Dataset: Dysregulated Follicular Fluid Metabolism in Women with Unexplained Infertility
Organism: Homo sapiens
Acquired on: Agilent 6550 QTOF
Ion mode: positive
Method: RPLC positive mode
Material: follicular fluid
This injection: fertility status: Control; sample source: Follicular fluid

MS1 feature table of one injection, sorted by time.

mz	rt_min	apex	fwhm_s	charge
536.272	9.44	1.7e4	33	1
631.391	9.44	1.3e4	23	1
838.577	9.44	8.7e3	27	1
492.338	9.44	7.7e3	31	1
790.577	9.44	7.5e3	31	1
415.316	9.44	7.2e3	36	-
780.535	9.44	7.2e3	33	1
629.313	9.44	6.9e3	26	-
882.602	9.44	5.4e3	29	-
585.213	9.44	5.2e3	24	-
587.210	9.44	4.8e3	27	-
547.259	9.44	4.7e3	20	-
793.520	9.44	4.4e3	24	-
358.222	9.44	4.4e3	36	-
307.259	9.44	4.1e3	23	-
615.392	9.44	4.1e3	21	-
423.349	9.44	3.9e3	20	-
642.471	9.44	3.8e3	27	-
631.311	9.44	3.7e3	18	-
258.106	9.44	3.4e3	74	-
425.298	9.44	3.3e3	12	-
501.368	9.44	3.0e3	32	-
354.331	9.44	2.9e3	14	-
578.298	9.49	1.7e4	36	1
578.374	9.49	1.5e4	32	1
407.311	9.49	9.7e3	24	1
490.246	9.49	9.3e3	31	1
409.326	9.49	8.1e3	18	-
859.528	9.49	7.4e3	29	1
413.301	9.49	7.0e3	20	-
591.368	9.49	6.1e3	24	-
254.280	9.49	5.9e3	20	-
631.236	9.49	4.3e3	24	-
629.238	9.49	4.3e3	20	-
429.293	9.49	3.8e3	20	-
419.278	9.49	3.8e3	24	-
490.324	9.49	3.5e3	33	-
659.419	9.49	3.4e3	20	-
465.351	9.49	3.3e3	14	-
446.223	9.49	2.8e3	16	-
271.202	9.49	2.6e3	15	-
536.362	9.54	1.9e4	30	1
494.350	9.54	1.0e4	34	1
675.417	9.54	8.6e3	30	1
331.257	9.54	6.3e3	24	-
834.603	9.54	6.0e3	30	-
584.465	9.54	5.7e3	45	-
640.327	9.54	5.4e3	26	-
635.396	9.54	4.9e3	27	-
332.226	9.54	4.0e3	33	-
562.378	9.54	3.5e3	23	-
591.282	9.54	3.2e3	18	-
606.403	9.54	3.1e3	21	-
686.497	9.54	2.9e3	12	-
461.315	9.54	2.4e3	45	-
657.289	9.59	1.4e4	31	1
529.325	9.59	1.1e4	33	2
332.326	9.59	7.4e3	29	-
400.371	9.59	5.3e3	23	-
673.338	9.59	4.8e3	27	-
824.562	9.59	4.7e3	30	-
623.327	9.59	4.4e3	36	-
903.554	9.59	4.1e3	21	-
340.316	9.59	4.1e3	28	-
679.421	9.59	3.6e3	19	-
487.330	9.59	3.3e3	12	-
926.627	9.59	2.9e3	16	-
428.367	9.64	2.0e4	27	-
310.306	9.64	1.6e4	25	-
724.467	9.64	1.5e4	29	1
701.391	9.64	1.3e4	30	1
281.659	9.64	1.2e4	32	2
624.322	9.64	1.1e4	37	1
701.315	9.64	1.1e4	32	1
598.378	9.64	7.8e3	34	-
535.350	9.64	6.3e3	43	2
606.328	9.64	5.4e3	19	-
451.174	9.64	5.1e3	40	-
791.001	9.64	5.1e3	25	2
719.443	9.64	4.9e3	27	-
628.490	9.64	4.9e3	36	-
878.629	9.64	3.4e3	16	-
673.263	9.64	3.2e3	16	-
562.319	9.70	1.9e4	46	1
622.400	9.70	1.6e4	34	1
724.391	9.70	1.5e4	32	1
942.624	9.70	1.4e4	30	1
466.324	9.70	6.5e3	34	-
399.246	9.70	5.0e3	19	-
312.357	9.70	4.6e3	19	-
377.263	9.70	3.6e3	19	-
717.363	9.70	3.3e3	12	-
650.430	9.70	2.5e3	13	-
381.293	9.75	1.9e4	26	1
333.274	9.75	1.3e4	29	-
666.425	9.75	1.1e4	37	1
805.016	9.75	1.1e4	22	2
770.414	9.75	1.1e4	31	1
768.493	9.75	8.0e3	25	1
986.649	9.75	7.6e3	31	1
745.416	9.75	7.5e3	31	-
454.382	9.75	4.4e3	22	-
365.306	9.75	4.3e3	25	-
672.516	9.75	4.3e3	36	-
342.367	9.75	4.2e3	13	-
763.468	9.75	3.9e3	16	-
310.679	9.75	3.3e3	16	-
423.381	9.75	3.1e3	12	-
768.416	9.79	9.7e3	31	1
745.340	9.79	8.2e3	31	1
440.235	9.79	5.9e3	22	-
716.541	9.79	3.7e3	19	-
228.193	9.79	3.4e3	12	-
584.273	9.79	3.3e3	19	-
747.414	9.79	3.3e3	16	-
814.440	9.86	7.5e3	25	-
710.376	9.86	6.9e3	28	-
812.442	9.86	6.6e3	25	-
712.373	9.86	6.6e3	28	-
710.450	9.86	6.2e3	28	1
789.366	9.86	5.9e3	22	-
812.521	9.86	4.9e3	18	-
789.441	9.86	4.7e3	22	-
423.330	9.86	4.5e3	12	-
411.355	9.86	3.6e3	16	-
427.381	9.86	3.1e3	20	-
813.515	9.86	2.8e3	12	-
803.533	9.90	1.7e4	18	1
167.031	9.90	1.2e4	27	-
422.321	9.90	1.0e4	33	-
947.590	9.90	9.4e3	22	1
326.373	9.90	8.9e3	21	-
336.321	9.90	6.6e3	34	-
861.483	9.90	6.4e3	16	2
791.364	9.90	6.3e3	22	-
153.053	9.90	5.9e3	18	-
429.229	9.90	5.7e3	18	-
754.402	9.90	5.5e3	24	-
756.400	9.90	4.7e3	22	-
754.474	9.90	4.5e3	18	-
598.289	9.90	4.1e3	28	-
261.144	9.90	4.1e3	16	-
858.465	9.90	3.9e3	18	-
856.468	9.90	3.6e3	13	-
428.403	9.97	1.9e4	25	1
359.290	9.97	1.9e4	27	-
324.321	9.97	9.8e3	25	-
372.239	9.97	6.5e3	27	-
600.394	9.97	6.0e3	34	-
599.804	9.97	4.5e3	13	-
835.390	9.97	3.4e3	15	-
798.425	9.97	3.3e3	13	-
874.460	10.00	1.4e4	30	1
975.450	10.00	1.3e4	15	-
525.174	10.00	1.1e4	15	-
972.469	10.00	1.0e4	12	2
872.538	10.00	9.7e3	30	1
695.342	10.00	9.2e3	22	-
675.253	10.00	8.6e3	19	-
535.447	10.00	6.4e3	19	-
951.518	10.00	5.9e3	18	-
988.962	10.00	5.8e3	12	2
325.311	10.00	5.4e3	12	-
717.325	10.00	5.1e3	15	-
489.348	10.00	4.1e3	37	-
716.335	10.00	3.6e3	12	-
370.399	10.05	1.5e4	21	-
872.462	10.05	1.2e4	27	1
432.329	10.05	1.2e4	24	-
437.283	10.05	1.0e4	21	-
491.365	10.05	8.6e3	27	-
576.394	10.05	6.7e3	22	-
165.088	10.05	4.8e3	12	-
312.321	10.11	2.1e4	24	-
536.400	10.11	1.8e4	34	1
361.313	10.11	1.3e4	20	-
561.404	10.11	1.2e4	33	-
340.387	10.11	1.0e4	21	-
918.480	10.11	8.4e3	21	-
368.346	10.11	7.7e3	18	-
282.274	10.11	7.3e3	14	-
313.276	10.11	6.9e3	12	-
916.488	10.11	6.4e3	21	-
335.289	10.11	6.2e3	27	-
752.396	10.11	5.6e3	16	-
407.377	10.16	1.8e4	32	1
723.578	10.16	1.6e4	18	1
539.249	10.16	1.4e4	18	-
554.427	10.16	1.3e4	26	-
517.380	10.16	1.2e4	21	-
473.312	10.16	1.2e4	15	-
576.324	10.16	1.1e4	36	-
501.386	10.16	1.0e4	34	-
473.352	10.16	9.1e3	18	-
626.484	10.16	7.9e3	18	-
459.341	10.16	7.8e3	24	-
531.267	10.16	7.6e3	30	-
128.060	10.16	6.1e3	47	-
541.380	10.16	6.1e3	17	-
471.338	10.16	6.0e3	14	-
415.351	10.20	1.9e4	29	-
367.222	10.20	1.9e4	21	-
449.356	10.20	1.6e4	36	-
562.415	10.20	1.5e4	27	-
584.303	10.20	1.5e4	18	-
431.345	10.20	1.4e4	24	-
363.167	10.20	1.3e4	21	-
367.332	10.20	1.3e4	24	-
401.337	10.20	1.2e4	107	-
450.356	10.20	1.2e4	24	-
395.380	10.20	1.1e4	14	-
453.435	10.20	1.0e4	12	-
381.309	10.20	9.8e3	12	-
442.344	10.20	9.0e3	32	-
443.344	10.20	9.0e3	15	-
297.217	10.20	8.9e3	51	-
397.342	10.20	8.9e3	32	-
482.411	10.20	8.5e3	24	-
365.346	10.20	8.4e3	12	-
823.593	10.20	8.1e3	12	-
572.438	10.20	7.0e3	23	-
744.571	10.20	7.0e3	12	-
529.522	10.20	7.0e3	15	-
535.388	10.20	6.8e3	52	-
652.554	10.20	6.8e3	15	-
389.372	10.20	6.3e3	12	-
424.407	10.20	6.2e3	12	-
495.400	10.20	6.2e3	15	-
584.477	10.25	1.9e4	27	-
411.369	10.25	1.9e4	18	-
461.357	10.25	1.9e4	27	-
445.362	10.25	1.8e4	27	-
540.446	10.25	1.8e4	18	-
352.353	10.25	1.7e4	17	-
393.366	10.25	1.7e4	17	-
483.374	10.25	1.6e4	23	-
543.394	10.25	1.5e4	21	-
353.338	10.25	1.5e4	20	-
566.309	10.25	1.4e4	29	-
127.146	10.25	1.4e4	17	-
477.387	10.25	1.4e4	32	-
574.380	10.25	1.4e4	27	-
578.411	10.25	1.4e4	24	-
475.370	10.25	1.2e4	32	-
468.393	10.25	1.2e4	18	-
508.430	10.25	1.1e4	14	-
275.160	10.25	1.0e4	12	-
466.417	10.25	9.0e3	15	-
478.417	10.25	8.9e3	14	-
832.624	10.25	8.8e3	12	-
387.321	10.25	8.5e3	18	-
163.146	10.25	7.7e3	14	-
788.597	10.25	7.4e3	12	-
494.414	10.25	7.4e3	12	-
542.469	10.30	2.1e4	23	-
654.523	10.30	2.1e4	20	1
119.084	10.30	1.9e4	39	-
547.425	10.30	1.9e4	23	-
463.371	10.30	1.9e4	29	-
465.314	10.30	1.7e4	17	-
582.464	10.30	1.7e4	23	-
633.459	10.30	1.6e4	17	-
751.609	10.30	1.5e4	17	-
432.231	10.30	1.5e4	36	-
478.386	10.30	1.5e4	23	-
317.240	10.30	1.5e4	42	-
510.442	10.30	1.4e4	20	-
470.414	10.30	1.4e4	15	-
423.373	10.30	1.4e4	20	-
470.449	10.30	1.3e4	24	-
613.436	10.30	1.3e4	20	-
109.100	10.30	1.2e4	32	-
433.327	10.30	1.2e4	12	-
115.052	10.30	1.1e4	44	-
449.389	10.30	1.1e4	18	-
457.359	10.30	1.0e4	20	-
529.417	10.30	1.0e4	26	-
487.405	10.30	1.0e4	20	-
851.624	10.30	9.5e3	12	-
554.468	10.30	8.9e3	18	-
389.336	10.30	8.8e3	38	-
469.394	10.30	8.6e3	14	-
485.390	10.30	8.0e3	18	-
631.442	10.30	7.9e3	17	-
569.412	10.30	7.9e3	20	-
587.421	10.30	7.4e3	24	-
798.500	10.30	7.1e3	12	-
471.413	10.30	7.0e3	15	-
341.354	10.30	6.9e3	17	-
507.325	10.30	6.7e3	18	-
607.445	10.30	6.6e3	25	-
417.331	10.30	6.6e3	36	-
700.547	10.30	6.5e3	21	-
142.999	10.30	5.9e3	61	-
423.461	10.36	2.0e4	18	-
626.525	10.36	1.9e4	30	-
447.375	10.36	1.9e4	29	-
549.444	10.36	1.9e4	25	-
610.494	10.36	1.8e4	25	-
409.376	10.36	1.6e4	30	-
565.438	10.36	1.6e4	26	-
645.485	10.36	1.5e4	25	1
277.212	10.36	1.3e4	29	-
716.553	10.36	1.3e4	15	-
295.222	10.36	1.3e4	23	-
684.549	10.36	1.2e4	18	-
480.433	10.36	1.2e4	20	-
716.591	10.36	1.1e4	15	-
571.425	10.36	1.1e4	35	-
634.495	10.36	1.1e4	27	-
693.516	10.36	1.0e4	18	-
261.217	10.36	1.0e4	23	-
608.475	10.36	9.5e3	23	-
556.427	10.36	9.4e3	14	-
582.500	10.36	9.3e3	17	-
459.373	10.36	9.2e3	27	-
499.444	10.36	8.4e3	24	-
627.520	10.36	8.1e3	24	-
123.115	10.36	8.0e3	18	-
463.406	10.36	7.8e3	12	-
161.130	10.36	7.7e3	23	-
370.290	10.36	6.8e3	47	-
223.166	10.36	6.7e3	17	-
302.135	10.36	6.5e3	23	-
302.300	10.36	5.8e3	47	-
327.248	10.40	2.1e4	27	-
439.373	10.40	2.1e4	20	-
551.461	10.40	2.1e4	23	-
635.458	10.40	2.0e4	23	-
253.249	10.40	2.0e4	17	-
816.630	10.40	1.8e4	14	1
426.461	10.40	1.8e4	14	-
317.262	10.40	1.7e4	17	-
772.602	10.40	1.6e4	17	-
105.068	10.40	1.4e4	36	-
437.392	10.40	1.2e4	20	-
482.449	10.40	1.1e4	20	-
313.270	10.40	1.0e4	30	-
555.435	10.40	1.0e4	32	-
600.511	10.40	9.2e3	20	-
324.358	10.40	9.1e3	14	-
834.578	10.40	8.1e3	21	-
489.419	10.40	8.1e3	14	-
472.429	10.40	8.1e3	12	-
571.492	10.40	7.8e3	17	-
588.440	10.40	6.4e3	21	-
860.655	10.45	1.8e4	17	1
469.323	10.45	1.8e4	17	-
570.496	10.45	1.5e4	33	-
498.480	10.45	1.4e4	17	-
515.440	10.45	1.3e4	21	-
670.553	10.45	1.2e4	21	1
606.501	10.45	1.0e4	17	-
510.479	10.45	9.6e3	14	-
536.463	10.45	9.6e3	21	-
251.197	10.45	9.4e3	29	-
608.514	10.45	9.3e3	17	-
469.355	10.45	8.9e3	17	-
856.562	10.45	7.4e3	21	-
118.085	10.45	7.2e3	45	-
607.490	10.45	7.1e3	14	-
882.582	10.45	7.0e3	11	-
554.506	10.45	6.7e3	24	-
588.509	10.45	6.5e3	14	-
828.528	10.45	6.2e3	15	-
696.564	10.50	2.0e4	17	1
396.449	10.50	1.6e4	17	-
904.681	10.50	1.6e4	17	1
541.453	10.50	1.5e4	29	-
948.707	10.50	1.4e4	15	-
451.492	10.50	9.2e3	15	-
836.588	10.50	8.0e3	14	-
860.595	10.50	7.6e3	15	-
669.486	10.50	7.3e3	16	-
492.469	10.50	6.9e3	12	-
666.519	10.50	6.6e3	16	-
399.356	10.50	6.6e3	12	-
527.474	10.50	6.1e3	18	-
689.498	10.50	6.0e3	11	-
601.471	10.54	1.9e4	16	-
411.357	10.54	1.7e4	21	-
517.454	10.54	1.6e4	24	-
538.475	10.54	1.6e4	26	1
844.604	10.54	1.6e4	18	1
543.470	10.54	1.3e4	35	-
672.566	10.54	1.3e4	15	-
992.732	10.54	1.2e4	12	-
695.502	10.54	1.1e4	21	-
545.482	10.54	1.1e4	26	-
256.260	10.54	1.1e4	45	-
553.475	10.54	1.0e4	17	-
489.459	10.54	1.0e4	19	-
830.546	10.54	9.9e3	21	-
283.262	10.54	9.4e3	42	-
698.579	10.54	9.0e3	27	-
816.565	10.54	8.9e3	27	1
527.395	10.54	8.9e3	19	-
606.446	10.54	8.0e3	18	-
536.495	10.54	7.8e3	16	-
625.409	10.54	7.5e3	12	-
